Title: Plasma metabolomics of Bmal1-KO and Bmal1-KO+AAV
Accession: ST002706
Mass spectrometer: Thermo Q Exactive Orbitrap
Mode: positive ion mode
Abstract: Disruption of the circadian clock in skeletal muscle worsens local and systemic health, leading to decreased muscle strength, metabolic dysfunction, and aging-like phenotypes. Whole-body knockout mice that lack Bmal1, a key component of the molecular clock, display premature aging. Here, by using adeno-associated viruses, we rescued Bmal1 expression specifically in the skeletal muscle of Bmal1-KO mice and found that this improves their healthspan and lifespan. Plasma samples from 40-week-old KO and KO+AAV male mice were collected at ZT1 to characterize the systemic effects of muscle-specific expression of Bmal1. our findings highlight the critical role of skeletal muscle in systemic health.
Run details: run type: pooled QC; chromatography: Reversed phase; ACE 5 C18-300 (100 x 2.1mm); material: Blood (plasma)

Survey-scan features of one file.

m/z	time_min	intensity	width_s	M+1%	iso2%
299.992	2.43	3.0e5	4	-	-
163.027	2.43	2.6e5	5	-	-
199.045	2.43	2.3e5	4	-	-
88.026	2.43	1.6e5	3	-	-
125.043	2.43	1.5e5	2	-	-
413.264	2.43	9.6e4	2	-	-
150.508	2.43	6.0e4	7	-	-
303.001	2.44	2.5e5	5	12	-
368.992	2.44	5.1e4	3	-	-
289.051	2.44	2.1e5	5	-	-
297.010	2.44	1.7e5	4	-	-
153.003	2.44	1.7e5	2	-	-
336.981	2.44	4.8e4	3	-	-
144.017	2.44	3.6e5	5	-	-
134.532	2.44	3.1e5	3	-	-
251.034	2.44	2.6e5	5	-	-
109.032	2.44	1.4e5	2	-	-
143.520	2.44	1.3e5	4	-	-
274.121	2.44	1.2e5	2	-	-
103.076	2.44	1.2e5	190	-	-
475.060	2.44	9.3e4	4	-	-
334.982	2.44	5.2e4	6	-	-
117.054	2.44	4.6e4	2	-	-
228.079	2.44	4.4e4	2	-	-
263.974	2.44	1.2e5	2	-	-
79.002	2.44	5.2e4	3	-	-
91.055	2.45	2.9e5	246	-	-
97.029	2.45	2.7e5	235	-	-
111.117	2.45	2.3e5	362	-	-
85.065	2.45	1.5e5	207	-	-
137.132	2.45	1.5e5	204	-	-
217.969	2.45	1.3e5	3	-	-
124.051	2.45	1.3e5	4	-	-
297.082	2.45	9.3e4	3	-	-
97.101	2.45	8.8e4	230	-	-
90.025	2.45	4.2e4	1	-	-
99.996	2.45	3.5e4	2	-	-
179.004	2.45	2.9e5	7	-	-
267.056	2.45	2.3e5	5	-	-
287.007	2.45	7.5e4	2	-	-
